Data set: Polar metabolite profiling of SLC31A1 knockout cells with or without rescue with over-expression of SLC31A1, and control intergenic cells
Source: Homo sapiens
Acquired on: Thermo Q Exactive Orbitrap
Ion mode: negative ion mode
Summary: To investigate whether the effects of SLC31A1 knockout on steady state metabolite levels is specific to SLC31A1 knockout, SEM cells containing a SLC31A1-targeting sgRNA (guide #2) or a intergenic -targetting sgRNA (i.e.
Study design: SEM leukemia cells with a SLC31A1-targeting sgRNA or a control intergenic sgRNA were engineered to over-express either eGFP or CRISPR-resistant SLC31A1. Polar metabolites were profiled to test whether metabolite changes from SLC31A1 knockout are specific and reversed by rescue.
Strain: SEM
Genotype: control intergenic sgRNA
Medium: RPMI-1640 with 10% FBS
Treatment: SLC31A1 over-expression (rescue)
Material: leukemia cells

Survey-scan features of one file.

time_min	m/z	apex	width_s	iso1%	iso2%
5.04	154.996	6.1e6	13	-	-
5.07	214.987	4.0e6	30	-	-
5.07	134.007	4.0e6	11	-	-
5.10	153.993	1.1e7	16	-	-
5.10	353.975	4.0e6	35	-	-
5.12	232.986	4.7e6	5	-	-
5.12	394.916	4.2e6	6	-	-
5.15	87.885	3.0e7	16	-	-
5.15	87.883	1.7e7	32	-	-
5.15	395.008	4.8e6	24	-	-
5.18	123.999	1.2e7	94	-	-
5.18	123.994	5.3e6	14	-	-
5.20	261.996	9.9e6	92	-	-
5.20	259.970	4.1e6	11	-	-
5.23	233.982	4.7e6	4	-	-
5.23	306.971	4.7e6	25	-	-
5.26	394.944	3.2e7	46	-	-
5.26	245.981	4.0e6	5	-	-
5.28	153.993	1.0e7	6	-	-
5.36	154.003	5.4e6	8	-	-
5.36	395.172	4.7e6	31	-	-
5.39	110.991	3.5e7	14	-	-
5.39	139.989	2.2e7	10	-	-
5.41	394.965	4.3e9	103	16	-
5.41	790.939	9.7e8	67	35	22
5.41	307.989	9.5e7	105	-	-
5.41	87.885	3.9e7	19	-	-
5.41	276.988	3.6e7	81	-	-
5.41	87.996	1.2e7	62	-	-
5.41	795.937	7.3e6	25	-	-
5.41	98.743	7.3e6	98	-	-
5.43	397.964	5.7e7	97	-	-
5.44	394.993	2.6e7	95	-	-
5.44	395.000	1.3e7	32	15	-
5.44	394.923	7.3e6	17	-	-
5.44	87.995	5.9e6	62	-	-
5.44	395.015	4.4e6	15	-	-
5.47	396.960	3.4e8	105	-	-
5.47	87.883	2.2e7	17	-	-
5.47	791.014	7.8e6	17	-	-
5.47	154.996	5.8e6	17	-	-
5.47	394.758	5.1e6	33	-	-
5.49	394.987	1.5e7	10	-	-
5.49	398.956	9.0e6	44	-	-
5.49	321.986	5.6e6	30	-	-
5.52	152.989	2.2e8	21	4	-
5.52	257.970	2.1e7	102	-	-
5.52	277.996	7.2e6	30	-	-
5.52	154.003	5.0e6	16	-	-
5.52	278.983	4.2e6	8	-	-
5.55	106.996	1.0e7	33	-	-
5.57	139.989	1.9e7	8	-	-
5.57	170.995	1.3e7	105	-	-
5.57	394.923	4.6e6	10	-	-
5.57	233.982	4.0e6	11	-	-
5.62	416.947	4.2e6	13	-	-
5.65	228.013	6.2e7	26	12	-
5.65	272.003	3.4e7	25	14	6
5.65	198.014	1.2e7	30	-	-
5.65	270.043	7.4e6	33	-	-
5.68	394.944	9.0e6	10	-	-
5.68	178.992	4.5e6	51	-	-
5.71	199.022	4.9e6	27	-	-
5.76	269.039	4.9e7	34	-	-
5.76	94.981	2.0e7	13	-	-
5.76	760.965	9.5e6	51	-	-
5.84	89.025	4.0e7	11	-	-
5.86	169.992	2.3e7	8	-	-
5.86	187.042	1.9e7	6	-	-
5.86	319.003	5.3e6	31	-	-
5.86	186.046	4.3e6	6	-	-
5.89	277.009	7.2e6	44	-	-
5.89	217.020	6.1e6	44	-	-
5.92	89.025	4.3e7	11	4	-
5.94	758.966	5.1e7	55	35	-
5.94	316.040	8.0e6	44	-	-
5.94	138.020	6.9e6	10	9	-
5.97	362.993	1.6e8	46	15	1
5.97	275.013	1.6e8	44	13	1
5.97	245.015	1.8e7	45	-	-
6.00	130.087	2.6e7	33	7	-
6.05	246.024	5.8e6	43	-	-
6.08	726.995	4.4e7	32	33	14
6.08	137.105	9.0e6	36	-	-
6.18	128.035	6.1e6	17	-	-
6.23	187.042	4.8e7	6	6	-
6.23	186.046	1.1e7	6	-	-
6.26	89.025	3.9e7	19	-	-
6.39	138.020	5.6e6	22	-	-
6.66	257.982	2.6e8	3	13	10
6.66	395.968	2.6e8	3	-	-
6.66	153.997	1.6e8	6	-	-
6.66	306.986	1.6e8	3	12	8
6.66	790.938	1.0e8	6	33	23
6.66	138.986	3.5e7	6	-	-
6.66	152.989	3.3e7	6	2	4
6.66	229.987	2.9e7	3	12	6
6.66	169.992	2.4e7	6	5	-
6.66	350.976	2.4e7	3	14	10
6.66	187.042	1.8e7	6	-	-
6.66	260.993	1.2e7	3	13	9
6.66	394.939	1.0e7	3	12	-
6.66	394.993	9.3e6	3	-	-
6.66	394.944	7.4e6	4	-	-
6.66	416.947	6.9e6	3	15	7
6.66	122.991	6.5e6	6	-	-
6.66	276.988	6.4e6	3	9	8
6.66	394.987	6.0e6	3	-	-
6.66	812.921	5.4e6	6	36	27
6.66	275.979	4.6e6	3	-	-
6.66	273.977	4.4e6	4	-	-
6.66	110.991	4.1e6	6	-	-
6.74	426.938	6.6e6	81	17	13
6.76	257.982	3.9e7	3	13	19
6.76	138.020	3.9e6	6	-	-
6.87	257.982	2.3e7	3	13	9
6.92	128.035	1.9e7	41	-	-
7.03	75.009	4.1e6	6	-	-
7.06	128.035	1.7e8	10	5	1
7.06	146.046	2.0e7	5	7	-
7.06	165.997	1.4e7	8	8	5
7.06	464.917	8.9e6	7	25	13
7.06	730.991	5.6e6	6	25	-
7.08	364.991	6.8e8	7	16	8
7.08	321.001	2.1e7	7	14	8
7.08	593.960	1.2e7	6	25	15
7.08	191.020	6.7e6	6	-	-
7.08	123.999	6.4e6	11	-	-
7.08	147.030	6.3e6	10	8	-
7.08	141.031	5.9e6	8	-	-
7.08	120.999	5.5e6	8	-	-
7.08	193.035	5.1e6	10	5	-
7.08	89.025	4.2e6	24	-	-
7.10	274.001	2.0e7	6	13	8
7.11	230.010	7.0e6	6	13	-
7.11	116.072	5.4e6	5	-	-
7.14	75.009	4.5e7	5	3	-
7.14	161.009	1.9e7	5	17	-
7.16	75.009	6.7e7	5	2	1
7.16	158.014	1.4e7	6	-	-
7.19	245.011	1.8e7	6	8	2
7.19	116.072	1.2e7	11	5	-
7.19	122.086	8.0e6	13	-	-
7.19	244.015	4.3e6	6	-	-
7.21	331.012	5.4e7	8	10	-
7.21	99.009	4.4e7	11	5	1
7.21	330.016	1.3e7	8	-	-
7.21	323.026	8.6e6	8	13	3
7.24	126.905	4.2e6	5	-	-
7.29	305.032	4.9e6	12	12	3
7.32	114.056	3.7e7	8	-	-
7.35	171.041	1.2e7	10	-	-
7.37	394.965	1.2e9	3	16	8
7.37	257.982	2.3e8	3	13	11
7.37	306.986	1.4e8	3	12	9
7.37	153.997	1.2e8	6	5	-
7.37	790.939	7.4e7	6	33	23
7.37	138.986	2.8e7	6	-	-
7.37	152.989	2.3e7	6	5	4
7.37	229.987	2.2e7	3	13	8
7.37	350.975	2.2e7	3	14	7
7.37	169.992	2.0e7	6	8	6
7.37	275.014	9.1e6	3	11	-
7.37	260.993	8.6e6	3	12	11
7.37	362.994	8.1e6	3	15	-
7.37	276.988	5.7e6	3	-	-
7.37	273.977	4.9e6	3	-	-
7.37	275.979	4.8e6	3	-	-
7.37	122.991	4.7e6	6	-	-
7.37	812.920	4.4e6	6	-	-
7.37	303.975	4.4e6	3	-	-
7.37	416.947	4.2e6	3	16	-
7.40	333.019	2.5e7	15	14	2
7.40	289.029	1.2e7	15	15	4
7.40	242.028	5.3e6	14	13	-
7.40	152.996	4.3e6	11	-	-
7.42	625.950	3.9e6	23	-	-
7.43	114.056	4.6e7	11	5	-
7.45	153.997	5.0e7	10	-	-
7.45	286.920	3.9e6	153	-	-
7.56	194.906	6.0e6	14	-	-
7.64	153.997	6.4e7	19	-	-
7.64	257.982	3.5e7	3	13	9
7.64	180.067	9.8e6	14	9	-
7.64	190.094	7.9e6	14	-	-
7.69	105.019	2.3e8	10	-	-
7.72	219.032	3.0e8	16	7	2
7.72	218.036	7.3e7	16	-	-
7.74	253.002	4.9e6	15	7	-
7.77	106.023	8.4e6	18	-	-
7.80	208.993	4.0e6	24	-	-
7.98	133.014	4.5e6	8	-	-
8.01	94.981	3.5e7	76	-	-
8.01	257.982	2.7e7	3	15	22
8.01	790.939	2.4e7	11	34	20
8.01	494.891	2.0e7	28	24	11
8.01	625.950	6.7e6	20	29	13
8.01	249.042	6.3e6	10	5	2
8.01	130.015	5.2e6	21	-	-
8.01	190.036	4.6e6	32	8	-
8.06	194.906	1.2e7	24	-	-
8.09	135.030	1.6e7	18	-	-
8.09	103.004	4.7e6	8	-	-
8.12	133.014	1.5e7	8	-	-
8.12	163.025	4.4e6	5	-	-
8.35	305.033	6.4e6	15	10	-
8.38	373.070	5.0e6	10	14	4
8.40	345.075	5.9e6	8	11	2
8.41	201.052	3.1e7	11	7	-
8.44	245.043	1.3e7	8	7	-
8.46	136.892	3.1e7	6	-	-
8.49	339.074	1.2e7	12	11	3
8.52	165.040	1.5e8	17	5	1
8.52	316.991	4.7e6	11	14	-
8.52	135.024	4.4e6	6	-	-
8.54	135.030	6.1e8	16	4	1
8.54	134.895	1.6e8	10	-	-
8.54	75.009	4.3e6	14	-	-
8.57	135.035	4.1e6	14	-	-
8.59	279.053	6.7e8	9	8	2
8.59	278.057	1.6e8	10	-	-
8.59	309.064	1.2e8	12	10	2
8.59	337.059	5.2e7	15	10	2
8.59	308.067	3.3e7	12	-	-
8.59	135.895	1.9e7	16	7	-
8.59	336.062	1.2e7	16	-	-
8.59	132.900	8.1e6	14	-	-
8.61	307.048	3.9e8	6	10	2
8.61	335.043	9.9e7	7	11	3
8.61	306.052	9.5e7	6	-	-
8.61	334.047	2.4e7	7	-	-
8.61	263.058	7.6e6	6	7	-
8.62	134.895	1.7e8	17	-	-
8.62	277.038	5.8e7	5	9	7
8.62	276.041	1.4e7	5	-	-
8.62	295.048	4.1e6	5	-	-
8.64	305.033	2.1e7	6	10	-
8.64	304.036	5.3e6	6	-	-
8.65	163.025	2.3e8	16	6	1
8.65	103.004	8.5e7	14	3	1
8.65	141.031	1.3e7	8	6	-
8.65	323.043	3.9e6	5	-	-
8.67	334.059	4.7e6	6	-	-
8.67	133.014	6.7e7	10	5	-
8.67	239.004	2.6e7	7	3	4
8.67	201.052	1.9e7	10	-	-
8.67	266.999	1.8e7	7	5	4
8.67	316.981	8.3e6	5	10	11
8.67	238.007	7.4e6	5	-	-
8.67	269.014	7.3e6	7	-	-
8.67	320.998	7.1e6	17	8	12
8.67	266.002	4.5e6	7	-	-
8.67	362.054	3.9e6	6	19	11
8.70	153.997	3.4e7	11	-	-
8.70	88.040	1.1e7	6	-	-
8.70	236.988	8.3e6	10	4	-
8.70	229.977	7.5e6	18	-	-
8.70	344.976	7.4e6	8	13	6
8.70	194.906	5.9e6	16	-	-
8.70	138.020	4.7e6	30	-	-
8.70	213.982	4.3e6	22	-	-
8.73	190.036	9.0e7	11	6	1
8.73	129.019	2.7e7	6	-	-
8.73	88.004	9.2e6	11	-	-
8.73	160.025	7.6e6	13	-	-
8.73	115.004	4.3e6	22	-	-
8.75	145.014	6.7e7	13	6	1
8.75	92.928	6.8e6	16	-	-
8.78	182.010	1.2e7	22	-	-
8.78	161.009	8.8e6	8	-	-
8.78	232.925	8.3e6	12	-	-
8.78	198.954	7.4e6	14	-	-
8.78	94.925	5.2e6	17	-	-
8.78	99.926	4.9e6	21	-	-
8.80	286.912	1.0e7	13	-	-
8.81	208.935	3.0e7	14	-	-
8.83	371.020	1.6e7	11	15	4
8.83	135.895	1.5e7	8	-	-
8.83	308.099	1.4e7	10	14	2
8.83	210.932	1.2e7	14	-	-
8.83	85.030	5.6e6	11	-	-
8.83	288.909	4.7e6	13	-	-
8.86	215.033	4.8e7	16	7	34
8.86	87.009	3.7e7	6	-	-
8.86	118.051	2.3e7	10	5	-
8.86	162.843	5.5e6	11	-	-
8.86	164.840	5.1e6	11	-	-
8.89	331.072	1.9e8	7	11	4
8.89	129.019	8.2e7	10	5	1
8.89	231.062	3.3e7	5	8	1
8.89	191.020	2.9e7	13	8	-
8.89	154.062	2.8e7	10	6	-
8.89	163.074	2.2e7	8	-	-
8.89	272.089	1.7e7	7	11	-
8.89	334.076	1.0e7	7	13	-
8.89	130.051	1.0e7	8	-	-
8.89	123.062	5.9e6	8	-	-
8.91	87.009	1.1e8	6	4	1
8.91	153.997	4.4e7	22	-	-
8.91	195.051	3.4e7	10	6	2
8.91	269.014	2.0e7	5	3	3
8.91	99.009	1.7e7	10	5	-
8.91	292.073	1.6e7	14	8	30
8.91	89.025	1.2e7	8	-	-
8.91	71.014	9.0e6	8	-	-
8.91	117.019	8.9e6	8	-	-
8.91	351.038	5.2e6	6	10	15
8.91	363.038	5.0e6	13	-	-
8.91	379.033	4.8e6	6	20	-
8.91	268.018	4.6e6	5	-	-
8.93	255.992	5.8e7	7	9	5
8.93	291.969	8.7e6	6	-	-
8.94	165.040	4.5e8	11	5	1
8.94	168.013	1.1e8	10	7	4
8.94	161.009	8.4e7	10	6	1
8.94	242.080	1.3e7	14	8	-
8.94	212.002	1.3e7	10	9	-
8.94	98.967	8.1e6	30	-	-
8.94	307.048	5.4e6	6	13	-
8.94	138.015	5.2e6	8	-	-
8.94	353.090	5.2e6	4	12	-
8.96	365.054	2.7e7	5	13	3
8.96	335.043	2.6e7	11	12	4
8.96	309.064	1.6e7	6	9	1
8.96	364.058	6.6e6	6	-	-
8.96	265.037	5.5e6	12	9	-
8.96	336.063	5.2e6	6	-	-
8.96	134.895	2.1e8	8	-	-
8.96	353.054	4.3e7	13	11	3
8.96	135.895	2.4e7	11	6	34
8.96	337.059	2.2e7	6	9	6
8.96	96.970	2.1e7	29	-	-
8.96	352.057	1.1e7	12	-	-
8.96	132.900	1.0e7	21	-	-
8.96	334.047	7.2e6	8	-	-
8.96	179.020	4.9e6	11	-	-
8.96	308.067	4.2e6	6	-	-
8.96	418.009	4.1e6	5	19	-
8.99	339.074	2.9e8	9	11	3
8.99	136.892	7.5e7	27	-	-
8.99	338.078	6.9e7	9	-	-
8.99	369.085	1.9e7	8	12	3
8.99	368.089	4.9e6	8	-	-
9.02	135.030	1.3e7	13	-	-
9.02	197.808	4.7e6	8	-	-
9.10	88.040	4.0e6	13	-	-
9.12	355.918	5.8e6	10	16	5
9.12	139.985	5.4e6	19	-	-
9.17	494.891	5.8e6	37	26	10
9.18	116.929	4.4e6	11	-	-
9.23	153.997	3.6e7	5	-	-
9.28	540.055	5.2e6	14	-	-
9.28	106.996	4.1e6	5	-	-
9.30	662.104	5.2e6	14	-	-
9.31	171.041	6.3e6	13	7	4
9.31	127.051	4.0e6	13	5	-
9.34	145.062	5.2e7	13	6	1
9.34	153.997	4.2e7	14	-	-
9.34	94.981	3.9e7	21	-	-
9.36	218.067	4.4e6	13	10	-
9.39	217.035	1.7e7	11	8	-
9.41	456.087	6.6e6	13	15	9
9.42	124.007	7.1e7	13	2	5
9.42	94.981	4.3e7	61	-	-
9.44	106.996	4.9e6	11	-	-
9.47	131.046	1.7e7	13	4	-
9.50	128.035	1.4e7	27	-	-
9.55	153.997	4.1e7	6	-	-
9.55	188.057	2.4e7	13	8	-
9.55	161.046	7.6e6	13	6	-
9.66	194.906	2.9e7	22	-	-
9.66	272.884	7.8e6	19	-	-
9.66	116.929	5.5e6	27	-	-
9.68	329.902	8.5e6	8	15	5
9.68	229.977	8.1e6	10	7	5
9.68	106.996	5.2e6	6	-	-
9.68	195.906	4.6e6	27	10	-
9.76	129.019	5.4e6	21	6	-
9.76	245.971	4.0e6	11	-	-
9.78	297.912	1.6e7	19	13	6
9.79	153.997	4.9e7	13	-	-
9.79	214.049	1.8e7	11	6	7
9.79	74.025	6.4e6	14	3	-
9.79	104.035	6.3e6	13	-	-
9.87	146.046	4.4e8	13	6	1
9.87	130.051	1.6e7	14	-	-
9.89	174.041	2.9e8	14	7	1
9.89	128.035	8.0e7	19	5	1
9.89	153.997	4.4e7	6	-	-
9.89	182.059	2.9e7	14	5	1
9.89	96.970	2.7e7	16	-	-
9.89	102.056	2.5e7	13	-	-
9.89	244.059	1.9e7	13	7	-
9.89	168.043	8.6e6	14	4	4
9.89	329.113	8.0e6	10	11	4
9.89	152.060	4.7e6	13	-	-
9.95	218.067	7.5e6	13	8	-
10.03	132.030	9.4e6	13	5	-
10.03	137.041	4.4e6	13	-	-
10.05	503.055	1.1e8	12	20	8
